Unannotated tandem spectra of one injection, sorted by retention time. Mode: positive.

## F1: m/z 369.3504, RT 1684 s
135.092 0.53, 147.106 0.43, 149.194 0.33, 161.145 0.69, 175.130 0.39, 189.165 0.46, 203.157 0.52, 215.139 0.38, 233.214 0.60, 243.210 1.00, 257.199 0.54, 259.224 0.48, 273.254 0.40, 287.247 0.65

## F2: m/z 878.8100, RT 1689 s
578.044 0.72, 578.772 1.00, 579.469 0.39, 580.381 0.06, 604.102 0.52, 604.764 0.52, 605.467 0.27, 606.459 0.03, 861.012 0.16, 861.877 0.10

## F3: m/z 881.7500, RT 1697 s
577.579 0.09, 578.564 0.05, 579.597 0.11, 580.594 0.14, 581.573 0.09, 597.565 0.10, 599.550 1.00, 600.445 0.04, 601.545 0.07, 603.600 0.06, 605.625 0.04, 606.648 0.07, 607.701 0.06, 625.579 0.67

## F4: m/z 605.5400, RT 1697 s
265.332 1.00, 266.314 0.71, 267.316 0.13, 319.296 0.09, 320.308 0.11, 321.341 0.19, 322.321 0.17, 323.329 0.04, 339.377 0.18, 340.373 0.20, 341.381 0.10, 530.550 0.25, 531.574 0.07, 548.558 0.09

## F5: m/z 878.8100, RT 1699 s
575.632 0.05, 576.627 0.14, 577.683 0.45, 578.663 1.00, 579.634 1.00, 580.640 0.16, 581.632 0.18, 603.663 0.15, 604.691 0.57, 605.671 0.64, 861.043 0.05, 861.951 0.28

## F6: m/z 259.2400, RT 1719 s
119.094 0.14, 121.101 0.13, 133.110 0.41, 135.163 0.16, 147.130 0.78, 149.188 0.28, 161.172 0.31, 163.180 0.31, 175.196 0.39, 177.188 0.19, 189.225 0.43, 203.213 1.00, 217.201 0.15, 231.224 0.15

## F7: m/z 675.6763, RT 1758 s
305.260 0.79, 306.256 1.00, 307.292 0.39, 369.409 0.05, 371.344 0.04, 657.515 0.03, 658.493 0.05

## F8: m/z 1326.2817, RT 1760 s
365.099 1.00, 675.678 0.91, 1006.952 0.83, 1081.121 0.80, 1084.132 0.61, 1135.871 0.62, 1167.380 0.89, 1230.262 0.61, 1252.284 0.64, 1263.978 0.68, 1268.165 0.91, 1279.147 0.89, 1281.292 0.76, 1308.464 0.97

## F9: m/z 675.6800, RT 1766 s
305.273 0.96, 306.246 1.00, 307.221 0.30, 370.335 0.06

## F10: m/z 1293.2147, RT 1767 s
807.891 0.23, 1008.417 0.22, 1042.102 0.33, 1059.743 0.44, 1081.967 0.37, 1104.903 0.24, 1177.083 0.24, 1233.398 0.45, 1234.828 0.65, 1249.926 0.25, 1258.487 0.34, 1274.919 0.58, 1275.574 1.00, 1276.666 0.21

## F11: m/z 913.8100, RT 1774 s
599.614 0.15, 600.631 0.26, 601.631 0.04, 602.617 0.04, 605.645 0.04, 606.670 0.09, 607.805 0.04, 608.700 0.05, 627.797 0.63, 628.687 1.00, 629.612 0.36, 630.617 0.66, 655.650 0.11, 656.650 0.26

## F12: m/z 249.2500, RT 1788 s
118.128 0.29, 132.140 1.00, 231.130 0.11

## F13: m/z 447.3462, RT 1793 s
85.077 0.34, 99.089 0.27, 100.134 0.09, 141.084 1.00, 142.109 0.45, 289.071 0.69, 290.117 0.99, 307.128 0.24, 308.193 0.32, 388.161 0.11, 413.273 0.08, 429.363 0.07, 430.288 0.25, 431.218 0.23

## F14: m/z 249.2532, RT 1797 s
118.130 0.28, 132.129 1.00, 231.134 0.11

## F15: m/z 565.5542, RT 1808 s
113.082 0.19, 141.158 0.23, 169.161 0.24, 197.249 0.18, 239.191 0.17, 253.289 0.44, 281.259 0.47, 291.361 0.46, 297.287 0.34, 309.297 1.00, 505.277 0.57, 507.435 0.27, 547.513 0.74, 548.408 0.97

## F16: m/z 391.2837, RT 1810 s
71.051 0.08, 113.089 0.22, 114.084 0.08, 148.999 0.69, 149.988 0.31, 167.077 0.14, 262.111 0.12, 279.139 0.37, 280.170 0.60, 332.141 0.11, 373.415 0.07, 374.259 0.25, 375.137 0.19, 391.280 1.00

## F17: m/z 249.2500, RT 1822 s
118.144 0.29, 132.152 1.00, 231.159 0.11

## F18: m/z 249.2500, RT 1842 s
118.151 0.28, 132.111 1.00, 231.159 0.12

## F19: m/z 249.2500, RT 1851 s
118.146 0.28, 132.121 1.00, 231.173 0.12

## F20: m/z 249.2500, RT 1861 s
118.145 0.27, 132.112 1.00, 231.163 0.12

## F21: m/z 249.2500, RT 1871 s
118.091 0.28, 132.137 1.00, 231.184 0.10

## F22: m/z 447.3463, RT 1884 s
85.112 0.32, 86.101 0.10, 99.109 0.26, 141.128 0.94, 142.157 0.49, 148.986 0.09, 289.118 0.66, 290.159 0.91, 307.192 0.22, 308.240 0.36, 388.165 0.09, 430.297 0.26, 431.184 0.22, 447.344 1.00

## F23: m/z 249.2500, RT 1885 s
118.145 0.28, 132.134 1.00, 231.193 0.11

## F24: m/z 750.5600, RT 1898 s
133.834 0.43, 148.155 0.53, 225.753 0.51, 251.846 0.43, 273.258 0.47, 277.028 0.44, 283.262 1.00, 360.233 0.48, 438.449 0.55, 577.461 0.57, 615.578 0.49, 626.822 0.60, 638.598 0.49, 732.765 0.99

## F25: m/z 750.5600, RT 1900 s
620.569 0.11, 662.236 0.14, 665.478 0.24, 687.679 0.11, 688.857 0.12, 689.874 0.14, 690.594 0.30, 691.574 0.09, 692.512 0.14, 706.481 0.09, 714.602 0.10, 715.635 0.13, 732.649 1.00, 733.663 0.25

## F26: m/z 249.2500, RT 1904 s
118.148 0.29, 132.126 1.00, 231.188 0.11

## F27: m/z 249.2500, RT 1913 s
118.105 0.31, 132.137 1.00, 231.171 0.11

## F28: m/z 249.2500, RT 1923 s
118.106 0.29, 132.110 1.00, 231.151 0.11

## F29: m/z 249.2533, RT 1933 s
118.109 0.28, 132.088 1.00, 231.152 0.11

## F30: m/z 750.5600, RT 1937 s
95.086 0.49, 133.057 0.46, 134.908 0.40, 154.128 0.39, 212.862 0.41, 217.188 0.41, 231.120 0.45, 282.264 0.44, 283.262 1.00, 314.266 0.41, 406.442 0.43, 541.872 0.41, 548.192 0.44, 689.538 0.59

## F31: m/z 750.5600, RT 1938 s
517.366 0.12, 620.495 0.18, 663.556 0.15, 664.883 0.16, 665.569 0.14, 689.744 0.13, 690.548 0.61, 691.840 0.22, 692.618 0.25, 706.552 0.15, 715.604 0.18, 732.011 0.43, 732.854 1.00, 733.655 0.38

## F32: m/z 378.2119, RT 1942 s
97.065 0.98, 99.044 0.95, 101.059 0.60, 123.080 1.00, 137.912 0.40, 141.092 0.61, 142.098 0.44, 287.821 0.42, 319.155 0.45, 337.135 0.40, 360.192 0.76, 360.263 0.81

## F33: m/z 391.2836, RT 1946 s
71.058 0.09, 113.052 0.19, 114.100 0.10, 148.997 0.69, 149.979 0.30, 167.071 0.14, 261.099 0.07, 262.135 0.09, 279.162 0.28, 280.104 0.42, 332.137 0.16, 374.264 0.29, 375.228 0.22, 391.281 1.00

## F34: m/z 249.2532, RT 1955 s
118.100 0.28, 132.137 1.00, 231.145 0.10

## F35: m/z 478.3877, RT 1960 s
347.213 0.12, 391.296 0.15, 392.983 0.15, 415.308 0.12, 418.272 0.23, 419.218 0.33, 420.225 0.25, 421.144 0.29, 433.365 0.12, 435.269 0.13, 443.214 0.27, 459.556 0.23, 460.328 0.71, 461.270 1.00

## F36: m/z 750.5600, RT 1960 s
133.087 0.47, 255.238 0.40, 255.744 0.41, 283.262 0.78, 311.297 0.41, 372.078 0.39, 379.685 0.39, 466.551 0.40, 612.781 0.52, 625.616 0.42, 626.585 0.56, 689.523 0.52, 690.538 0.42, 732.766 1.00

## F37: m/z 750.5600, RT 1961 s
479.408 0.16, 620.503 0.21, 665.212 0.26, 676.423 0.16, 689.821 0.39, 690.580 0.51, 691.596 0.24, 692.492 0.28, 707.416 0.16, 714.834 0.15, 715.609 0.18, 731.933 0.49, 732.708 1.00, 733.607 0.46

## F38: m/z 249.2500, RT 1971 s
118.132 0.29, 132.151 1.00, 231.185 0.12

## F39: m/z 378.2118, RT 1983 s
95.085 0.63, 97.064 0.66, 98.893 0.37, 99.044 1.00, 101.060 0.43, 123.080 0.48, 141.090 0.65, 164.107 0.41, 250.216 0.39, 318.165 0.54, 319.165 0.37, 319.194 0.44, 360.249 0.82

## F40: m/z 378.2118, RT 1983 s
97.073 0.08, 99.114 0.12, 113.099 0.12, 115.145 0.18, 248.140 0.15, 290.292 0.10, 318.139 0.35, 319.220 0.24, 320.151 0.11, 334.344 0.10, 342.270 0.10, 343.137 0.19, 360.243 1.00, 361.264 0.62

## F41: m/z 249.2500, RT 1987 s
118.124 0.28, 132.130 1.00, 231.140 0.11

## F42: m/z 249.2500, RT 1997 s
118.087 0.28, 132.137 1.00, 231.154 0.13

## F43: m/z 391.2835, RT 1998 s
113.091 0.23, 148.985 0.65, 150.010 0.35, 167.059 0.16, 168.035 0.09, 261.274 0.09, 262.190 0.10, 279.163 0.33, 280.183 0.51, 332.102 0.07, 333.264 0.06, 374.267 0.28, 375.298 0.21, 391.281 1.00

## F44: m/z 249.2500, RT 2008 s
118.159 0.29, 132.142 1.00, 231.178 0.10

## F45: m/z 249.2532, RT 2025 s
118.105 0.25, 132.136 1.00, 231.117 0.11

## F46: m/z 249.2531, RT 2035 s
118.132 0.28, 132.141 1.00, 231.229 0.11

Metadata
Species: Homo sapiens
Acquired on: LTQ Velos ETD
Preparation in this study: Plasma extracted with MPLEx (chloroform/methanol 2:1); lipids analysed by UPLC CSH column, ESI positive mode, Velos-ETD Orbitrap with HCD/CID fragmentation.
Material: blood plasma
Method: LC-MS/MS lipidomics, positive mode
Project: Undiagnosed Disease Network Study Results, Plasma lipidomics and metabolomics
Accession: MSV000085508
